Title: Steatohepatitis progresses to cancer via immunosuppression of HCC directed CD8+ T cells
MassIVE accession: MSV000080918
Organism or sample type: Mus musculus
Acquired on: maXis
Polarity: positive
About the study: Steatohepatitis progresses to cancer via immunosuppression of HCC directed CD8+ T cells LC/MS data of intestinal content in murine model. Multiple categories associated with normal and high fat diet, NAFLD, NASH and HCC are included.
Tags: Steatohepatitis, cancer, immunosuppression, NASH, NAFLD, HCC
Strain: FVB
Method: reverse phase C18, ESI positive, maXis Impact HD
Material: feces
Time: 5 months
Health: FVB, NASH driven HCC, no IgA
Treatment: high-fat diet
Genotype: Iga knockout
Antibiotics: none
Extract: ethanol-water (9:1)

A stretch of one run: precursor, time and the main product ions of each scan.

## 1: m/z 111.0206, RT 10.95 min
mz,I(rel)
97.011,9999
106.015,9936
88.003,6537
98.008,5063
109.019,3718
80.001,2820
100.015,1859

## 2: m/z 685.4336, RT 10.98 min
mz,I(rel)
685.434,9999
683.525,1872
617.356,1699
187.142,1467
683.451,1467
161.135,1081
86.097,1023
682.345,984
279.225,926
682.734,926
667.410,908
682.522,908
373.280,888
682.427,868
132.085,850
259.180,772
278.175,753
619.358,734
682.465,734
184.116,695
264.270,676
381.183,656
545.479,656
254.051,637
449.274,637
461.152,618
643.384,618
291.239,598
617.696,598
175.129,560
217.100,560
611.692,540
612.676,540
229.025,521
251.064,521
307.262,521

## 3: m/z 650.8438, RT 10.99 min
mz,I(rel)
650.845,9999
366.136,9503
264.266,6748
204.083,4777
144.066,3596
367.142,2756
647.390,2416
126.057,1654
138.056,1654
647.480,1627
518.492,1496
259.999,1470
186.076,1444
293.003,1444
368.136,1444
252.268,1391
171.963,1365
200.969,1286
648.860,1286
178.985,1260
647.533,1260
282.279,1233
265.262,1181
648.619,1129
234.984,1102
291.003,1102
161.127,1050
320.022,1050
342.826,1050
168.060,1024
648.492,1024
176.965,997
94.074,971
282.229,971
188.968,945
382.033,945

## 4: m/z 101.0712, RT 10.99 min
mz,I(rel)
101.073,9999
100.078,3598

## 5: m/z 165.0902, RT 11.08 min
mz,I(rel)
165.089,9999
124.089,1267
129.075,860
159.068,792
125.084,520
95.086,498
110.105,475
120.080,475
115.964,453
137.091,430
84.961,294
90.977,294

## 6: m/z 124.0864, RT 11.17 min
mz,I(rel)
124.086,9999
124.037,7968
123.092,2092
123.059,867
123.918,359

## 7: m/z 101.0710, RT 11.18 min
mz,I(rel)
101.070,9999
74.945,792

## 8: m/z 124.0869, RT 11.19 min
mz,I(rel)
124.086,9999
79.041,509

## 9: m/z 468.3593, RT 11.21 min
mz,I(rel)
468.358,9999
465.368,3669
466.376,2788
186.068,1097
465.300,828
379.216,701
466.538,665
465.518,648
296.189,629
327.925,612
335.196,612
465.227,594
238.118,576
139.151,503
311.310,485
216.194,467
177.002,449
204.073,449
210.145,449
229.046,449
403.304,449
136.087,396
348.959,396
367.322,396
466.422,396
420.210,378
109.094,360
177.157,360
398.171,360
80.941,342
433.361,342
246.154,324
425.309,324
465.095,324
223.255,306
286.144,288

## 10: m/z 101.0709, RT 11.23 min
mz,I(rel)
101.071,9999
98.009,2337

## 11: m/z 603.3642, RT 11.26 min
mz,I(rel)
603.365,9999
601.473,1222
600.468,1067
601.404,542
601.372,415
601.305,398
600.413,370
583.469,310
135.118,260
315.261,249
279.234,227
585.427,216
589.514,216
567.497,210
416.352,205
585.490,205
190.163,199
293.194,199
443.333,194
584.444,194
441.371,188
518.304,188
297.037,182
351.197,182
465.297,182
543.476,182
111.119,177
361.261,177
559.463,177
260.220,171
419.395,171
589.359,171
291.137,166
119.077,160
204.040,160
265.208,160

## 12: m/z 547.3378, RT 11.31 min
mz,I(rel)
547.337,9999
545.416,1150
544.395,939
544.445,499
527.404,263
223.159,156
191.143,145
532.357,132
529.405,128
431.313,125
387.345,118
116.066,114
469.137,114
315.230,111
331.256,111
279.218,107
339.153,107
510.265,107
466.380,104
508.255,104
127.071,100
157.121,97
225.188,97
485.401,97
223.109,94
293.291,94
492.360,94
532.297,94
187.066,90
264.061,90
274.097,90
305.249,90
331.183,87
417.293,87
527.911,87
545.263,87

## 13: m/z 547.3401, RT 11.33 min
mz,I(rel)
547.339,9999
545.413,1228
544.404,1117
264.071,262
527.418,255
544.349,245
324.233,168
531.440,154
239.122,127
107.059,117
296.259,114
435.170,114
453.251,114
531.374,111
502.311,107
528.397,107
530.365,107
147.114,104
536.988,104
545.816,104
197.149,101
198.139,97
250.098,97
268.194,97
369.326,97
530.509,97
532.475,97
544.465,97
193.189,94
254.127,91
282.808,91
170.118,87
211.077,87
356.251,87
461.261,87
532.369,87

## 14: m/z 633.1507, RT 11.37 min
mz,I(rel)
633.148,9999
631.474,1930
631.398,1611
357.068,1352
629.468,1231
225.039,1185
299.066,1110
93.073,1048
372.097,1048
630.397,1003
279.232,973
224.058,912
373.103,897
287.008,729
301.051,699
431.070,699
211.135,684
215.019,669
498.394,669
337.170,638
565.421,638
538.494,623
355.061,608
576.505,608
353.171,577
132.088,562
228.200,562
259.982,562
223.061,547
630.445,547
597.493,532
499.302,517
525.470,517
99.079,501
109.101,501
127.112,501

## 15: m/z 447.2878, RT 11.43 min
mz,I(rel)
447.286,9999
187.036,6181
411.365,1671
165.087,1532
317.206,1058
335.308,1031
191.142,947
424.752,947
111.117,919
323.273,919
445.350,919
389.160,864
433.368,864
151.153,835
359.018,807
387.363,807
159.091,780
221.151,780
85.106,724
186.091,724
182.187,696
183.041,696
201.165,696
216.167,696
187.138,668
284.208,668
362.240,668
409.390,641
151.078,585
254.253,585
367.210,585
246.182,557
177.052,529
413.333,529
429.371,529
283.220,474

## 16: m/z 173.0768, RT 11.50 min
mz,I(rel)
173.078,9999
130.056,2512
155.974,1982
153.960,1322
131.059,1013
146.076,1013
126.972,837
145.987,705
139.056,529

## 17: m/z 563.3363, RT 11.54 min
mz,I(rel)
563.334,9999
561.486,6166
560.473,1449
543.474,1296
560.373,962
561.420,858
205.041,581
186.074,486
95.089,457
226.269,457
294.002,457
559.475,429
193.158,391
223.166,381
548.015,381
209.149,372
405.217,372
83.084,362
204.090,343
526.467,343
542.412,343
560.163,334
243.213,324
447.376,324
420.367,305
432.294,305
79.055,296
129.038,296
197.139,296
542.467,296
137.131,286
237.094,276
400.243,276
193.881,267
295.092,267
524.474,267

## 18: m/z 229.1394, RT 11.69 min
mz,I(rel)
229.141,9999
184.890,1673
157.101,1278
163.962,1278
102.965,1101
147.959,1013
200.966,925
163.948,793
162.047,749
181.978,749
145.951,705
145.104,661

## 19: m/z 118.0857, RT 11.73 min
mz,I(rel)
118.087,9999
76.934,1048

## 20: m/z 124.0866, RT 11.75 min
mz,I(rel)
124.087,9999
97.056,189

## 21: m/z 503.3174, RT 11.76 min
mz,I(rel)
503.313,9999
179.105,5117
501.388,4685
219.170,3986
447.259,3720
391.195,2392
501.340,2292
448.263,1893
235.169,1628
307.170,1528
237.211,1428
324.281,1229
180.108,1196
211.069,1196
487.412,1163
233.185,1130
500.377,1130
501.247,1130
152.107,1096
220.184,1063
303.915,1063
260.208,1030
149.096,997
432.147,997
137.097,964
269.152,964
501.543,964
173.114,930
178.093,930
241.095,930
310.184,930
165.040,897
265.194,897
270.224,897
155.012,831
207.172,831

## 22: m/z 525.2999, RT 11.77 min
mz,I(rel)
525.301,9999
469.237,1139
522.598,917
411.159,497
523.598,354
470.239,327
233.059,316
202.098,288
216.022,195
468.233,181
523.368,163
218.123,153
487.354,139
511.433,135
470.292,129
315.223,122
390.341,118
523.688,118
522.404,115
250.875,111
520.112,111
522.305,111
202.157,108
249.188,108
410.715,108
305.170,104
482.285,104
523.449,104
412.165,101
258.105,97
273.057,97
463.382,97
205.061,94
471.222,94
522.360,94
175.074,90

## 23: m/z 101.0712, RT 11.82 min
mz,I(rel)
101.071,9999
98.006,467

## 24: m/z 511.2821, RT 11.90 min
mz,I(rel)
142.939,9999
511.279,1640
508.552,1064
463.371,1007
95.086,676
279.227,576
177.091,475
230.167,475
509.316,475
126.020,446
233.069,446
144.936,417
183.038,417
207.154,417
161.132,403
203.064,388
139.073,374
183.010,374
299.771,374
94.074,360
508.379,360
509.534,360
303.226,345
433.350,345
243.112,331
457.438,331
464.373,331
509.454,331
125.097,316
143.023,316
209.155,316
261.256,316
299.236,316
317.281,316
401.353,316
414.349,316

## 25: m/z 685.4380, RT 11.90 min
mz,I(rel)
685.434,9999
683.507,2486
184.070,1067
682.510,743
651.478,568
335.224,554
169.079,514
403.247,514
248.238,500
398.283,500
587.724,500
419.143,473
669.743,473
682.437,460
495.383,432
429.315,419
509.382,419
205.015,405
250.246,405
331.267,405
612.846,405
481.338,392
307.160,378
453.329,378
627.454,378
252.049,365
584.514,365
76.069,351
145.115,351
258.177,351
262.827,351
407.281,351
453.389,351
195.117,338
289.259,338
425.310,338

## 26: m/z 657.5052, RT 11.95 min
mz,I(rel)
657.506,9999
655.488,8212
207.177,1013
654.507,787
357.286,691
527.477,632
654.457,584
654.416,477
358.301,465
654.599,441
162.132,393
477.329,381
193.153,358
475.254,358
627.551,358
636.121,358
655.741,358
235.238,346
264.862,346
545.112,346
598.410,334
331.277,322
335.279,322
378.234,310
397.231,310
510.507,310
526.461,310
542.461,310
575.019,310
622.476,310
644.541,310
123.114,298
279.223,298
450.399,298
567.420,298

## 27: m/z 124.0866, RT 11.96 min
mz,I(rel)
124.087,9999
124.039,1983
123.090,870
123.961,424
123.060,151

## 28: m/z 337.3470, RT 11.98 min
mz,I(rel)
199.015,9999
81.070,9428
150.040,8569
266.083,7998
83.086,7715
107.069,7144
238.139,7144
85.103,6856
273.178,6856
321.297,6856
261.111,6568
169.197,6285
178.166,6285
335.172,6285
95.083,5997
298.307,5997
116.981,5429
190.900,5429
323.320,5144
335.224,5144
137.127,4570
317.290,4285
110.102,3143

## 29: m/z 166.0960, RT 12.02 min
mz,I(rel)
166.094,9999
150.067,1686
139.093,1412
123.057,1333
137.097,1177
124.085,941
147.088,863
84.042,706
125.086,431

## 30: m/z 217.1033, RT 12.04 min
mz,I(rel)
217.103,9999
135.092,1269
176.946,1016
177.114,381
